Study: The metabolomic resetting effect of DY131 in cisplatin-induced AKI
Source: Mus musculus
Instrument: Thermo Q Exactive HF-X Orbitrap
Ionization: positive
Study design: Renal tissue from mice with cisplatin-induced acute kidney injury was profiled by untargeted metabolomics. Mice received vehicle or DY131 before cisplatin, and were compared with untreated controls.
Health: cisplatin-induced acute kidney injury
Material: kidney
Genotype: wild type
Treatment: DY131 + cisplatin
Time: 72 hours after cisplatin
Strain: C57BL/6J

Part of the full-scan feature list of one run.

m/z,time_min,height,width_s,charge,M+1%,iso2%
226.2,3.84,2.0e5,17,-,-,-
476.3,3.84,1.3e5,4,-,-,-
793.6,3.84,7.1e4,8,-,-,-
272.1,3.84,6.6e4,4,-,-,-
212.2,3.84,4.0e4,6,-,-,-
316.1,3.84,3.3e4,7,-,-,-
223.1,3.85,2.3e5,7,-,-,-
685.9,3.85,1.7e5,11,-,-,-
267.1,3.85,1.6e5,4,-,-,-
310.2,3.85,1.1e5,6,-,-,-
177.1,3.85,1.1e5,8,-,-,-
96.0,3.85,5.7e4,7,-,-,-
209.1,3.85,4.8e4,7,-,-,-
236.1,3.85,4.4e4,7,-,-,-
322.2,3.85,4.2e4,6,-,-,-
162.1,3.85,3.4e4,5,-,-,-
120.1,3.87,3.4e5,6,-,-,-
386.3,3.87,2.7e5,5,-,-,-
225.0,3.87,6.9e4,7,-,-,-
195.0,3.87,4.2e4,8,-,-,-
248.2,3.88,2.7e5,4,-,-,-
288.2,3.88,2.4e5,4,-,-,-
707.9,3.88,2.1e5,6,-,-,-
462.3,3.88,1.4e5,4,-,-,-
704.9,3.88,1.1e5,6,-,-,-
705.4,3.88,7.8e4,5,-,-,-
172.1,3.88,2.5e4,5,-,-,-
175.1,3.90,3.7e5,4,-,-,-
557.3,3.91,1.7e5,6,-,-,-
99.0,3.91,1.6e5,6,-,-,-
586.7,3.91,8.8e4,3,-,-,-
205.1,3.91,7.5e4,9,-,-,-
207.1,3.91,6.5e4,6,-,-,-
124.1,3.91,6.2e4,11,-,-,-
540.3,3.93,3.4e5,4,-,-,-
792.6,3.94,1.4e5,12,-,-,-
170.1,3.94,1.3e5,7,-,-,-
513.7,3.94,1.2e5,14,-,-,-
498.6,3.94,9.7e4,10,-,-,-
119.0,3.96,3.5e5,5,-,-,-
739.9,3.96,3.1e5,14,-,-,-
408.1,3.96,1.9e5,5,-,-,-
379.1,3.96,1.3e5,6,-,-,-
203.0,3.96,1.1e5,5,-,-,-
80.0,3.96,5.3e4,14,-,-,-
484.3,3.97,3.8e5,4,-,-,-
327.1,3.97,3.5e5,5,-,-,-
556.1,3.97,3.0e5,5,-,-,-
377.1,3.97,2.3e5,5,-,-,-
556.6,3.97,1.4e5,5,-,-,-
507.6,3.97,9.3e4,6,-,-,-
422.1,3.99,2.2e5,6,-,-,-
792.9,3.99,1.3e5,10,-,-,-
108.1,3.99,1.3e5,67,-,-,-
513.0,4.00,3.3e5,15,-,-,-
507.3,4.00,7.6e4,9,-,-,-
332.1,4.02,3.5e5,12,-,-,-
169.1,4.02,2.2e5,37,-,-,-
252.1,4.02,1.3e5,5,-,-,-
101.1,4.03,1.7e5,52,-,-,-
552.0,4.03,9.2e4,12,-,-,-
211.0,4.03,7.9e4,5,-,-,-
536.7,4.05,1.6e5,12,-,-,-
177.1,4.05,9.6e4,19,-,-,-
145.1,4.06,7.3e4,5,-,-,-
546.0,4.06,5.0e4,10,-,-,-
813.5,4.06,4.2e4,8,-,-,-
543.0,4.08,3.4e5,16,-,-,-
580.7,4.08,1.6e5,8,-,-,-
551.7,4.08,1.5e5,14,-,-,-
814.9,4.08,9.6e4,12,-,-,-
166.1,4.08,7.1e4,22,-,-,-
162.1,4.08,6.7e4,8,-,-,-
528.7,4.08,6.2e4,6,-,-,-
807.5,4.08,5.5e4,7,-,-,-
236.1,4.08,4.5e4,6,-,-,-
807.0,4.08,3.9e4,7,-,-,-
551.3,4.09,1.9e5,13,-,-,-
566.0,4.09,1.7e5,16,-,-,-
288.3,4.09,8.6e4,19,-,-,-
837.0,4.09,7.9e4,5,-,-,-
560.3,4.09,6.1e4,7,-,-,-
796.0,4.09,6.1e4,9,-,-,-
216.1,4.09,5.9e4,6,-,-,-
226.2,4.11,1.5e5,9,-,-,-
566.3,4.11,1.4e5,16,-,-,-
815.5,4.11,8.4e4,10,-,-,-
125.1,4.13,1.6e5,40,-,-,-
139.0,4.13,1.5e5,22,-,-,-
581.0,4.13,1.3e5,11,-,-,-
225.0,4.13,8.0e4,20,-,-,-
916.1,4.13,6.6e4,18,-,-,-
792.9,4.13,6.5e4,6,-,-,-
837.5,4.13,6.0e4,5,-,-,-
330.2,4.13,5.5e4,4,-,-,-
785.5,4.13,4.6e4,6,-,-,-
180.1,4.13,4.4e4,20,-,-,-
261.1,4.14,2.3e5,5,-,-,-
198.1,4.14,9.1e4,5,-,-,-
461.8,4.14,3.2e4,8,-,-,-
